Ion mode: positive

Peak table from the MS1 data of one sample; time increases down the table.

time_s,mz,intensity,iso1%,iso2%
226,446.276,9.2e0,-,-
227,603.146,4.6e1,-,-
227,681.085,3.6e1,-,-
227,1795.361,4.6e1,-,-
227,1794.396,4.4e1,-,-
227,1193.301,2.9e1,-,-
228,1739.421,5.1e1,-,-
228,581.844,4.6e1,-,-
228,1774.424,3.7e1,-,-
228,635.084,3.4e1,-,-
228,586.320,3.4e1,-,-
228,607.610,4.8e1,-,-
229,1164.320,3.9e1,-,-
229,1217.250,2.5e1,-,-
229,647.183,1.2e1,-,-
229,634.569,1.0e1,-,-
229,678.083,1.0e1,-,-
230,318.034,1.9e1,-,-
230,610.619,1.3e1,-,-
230,987.300,1.1e1,-,-
231,614.141,5.3e1,-,-
231,603.138,4.9e1,31,-
231,1216.227,2.8e1,-,-
231,1194.304,1.4e1,-,-
231,461.117,1.7e1,-,-
231,431.286,1.5e1,-,-
232,597.136,4.6e1,-,-
232,302.211,2.2e1,-,-
232,986.326,2.0e1,-,-
232,436.181,1.4e1,-,-
232,201.013,1.0e1,-,-
233,727.194,1.5e1,-,-
233,128.961,1.5e1,-,-
234,102.095,2.2e1,-,-
234,1175.321,4.4e1,-,-
235,611.743,5.4e1,-,-
235,209.156,5.4e1,-,-
235,613.744,4.9e1,-,-
235,633.147,5.1e1,-,-
236,627.158,5.7e1,27,-
236,625.147,2.2e1,-,-
236,649.115,2.9e1,-,-
238,729.215,4.0e1,-,-
238,147.048,1.1e1,-,-
238,113.968,4.2e1,-,-
238,177.060,2.4e1,-,-
238,155.002,2.2e1,-,-
239,141.963,5.7e1,-,-
239,128.957,3.1e1,-,-
239,111.990,1.0e1,-,-
240,158.968,3.7e1,-,-
240,130.971,2.5e1,-,-
240,632.625,1.3e1,-,-
241,191.148,5.1e1,-,-
241,130.965,1.2e1,-,-
242,127.080,4.1e1,-,-
242,610.280,2.6e1,-,-
242,403.260,2.2e1,-,-
242,644.288,2.0e1,-,-
242,697.209,1.9e1,-,-
242,186.961,1.3e1,-,-
242,654.327,2.4e1,-,-
243,618.075,4.5e1,-,-
243,432.276,1.1e1,-,-
243,452.230,5.7e1,-,-
243,1693.953,3.9e1,-,-
244,445.119,4.3e1,-,-
244,1167.251,1.8e1,-,-
244,959.153,2.2e1,-,-
244,478.565,1.5e1,-,-
245,1521.307,4.7e1,-,-
245,475.278,1.6e1,-,-
245,340.390,3.0e1,-,-
245,583.201,1.2e1,-,-
246,434.024,5.6e1,-,-
246,436.023,3.2e1,-,-
247,481.102,2.9e1,-,-
247,151.043,5.5e1,-,-
247,581.165,4.8e1,-,-
247,447.103,4.7e1,-,-
248,141.967,3.7e1,-,-
248,102.095,2.0e1,-,-
248,155.008,1.2e1,-,-
249,618.079,6.0e1,-,-
249,610.271,3.2e1,-,-
250,592.120,4.6e1,-,-
250,569.041,2.5e1,-,-
250,551.151,3.6e1,-,-
250,603.120,3.4e1,-,-
250,591.611,2.5e1,-,-
251,588.138,2.3e1,-,-
251,155.072,2.0e1,-,-
251,620.106,9.5e0,-,-
251,261.074,9.1e0,-,-
251,199.064,3.6e1,-,-
251,159.105,3.0e1,-,-
251,700.382,1.4e1,-,-
252,664.088,3.0e1,67,-
252,186.968,1.1e1,-,-
252,158.970,3.8e1,-,-
